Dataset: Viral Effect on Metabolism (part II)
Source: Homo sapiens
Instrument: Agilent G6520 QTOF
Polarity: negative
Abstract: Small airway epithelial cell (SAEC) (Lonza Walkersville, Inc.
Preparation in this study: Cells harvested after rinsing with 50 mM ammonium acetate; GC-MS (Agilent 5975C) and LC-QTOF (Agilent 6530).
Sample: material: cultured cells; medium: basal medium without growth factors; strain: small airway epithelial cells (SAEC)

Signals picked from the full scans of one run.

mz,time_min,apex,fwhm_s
242.216,2.41,1.4e3,18
1008.029,2.41,1.3e3,19
138.020,2.41,1.2e3,27
1010.025,2.41,1.2e3,17
581.958,2.41,1.1e3,14
185.153,2.41,1.1e3,32
115.040,2.41,1.0e3,18
311.294,2.41,1.0e3,16
395.388,2.41,8.3e2,16
280.259,2.41,7.9e2,8
225.184,2.41,7.9e2,17
840.005,2.43,1.6e3,13
114.932,2.43,1.0e3,13
436.282,2.43,8.6e2,6
381.371,2.43,8.6e2,8
962.999,2.43,8.4e2,17
338.245,2.43,8.1e2,8
271.078,2.45,1.0e3,20
315.253,2.45,9.3e2,39
369.102,2.45,8.6e2,6
730.954,2.48,1.0e3,9
212.074,2.48,9.2e2,47
581.366,2.50,1.5e3,9
195.907,2.50,8.8e2,10
630.960,2.53,1.3e3,10
286.104,2.53,1.0e3,5
176.895,2.53,9.3e2,5
386.817,2.53,8.8e2,18
908.046,2.53,7.4e2,6
132.936,2.56,1.4e3,36
493.369,2.56,7.9e2,13
580.964,2.58,1.5e3,12
395.260,2.58,7.9e2,14
262.068,2.58,7.4e2,8
249.973,2.61,8.6e2,15
244.984,2.63,1.0e3,26
339.197,2.63,8.7e2,9
423.289,2.63,7.7e2,14
409.277,2.65,1.1e3,20
185.154,2.65,9.9e2,28
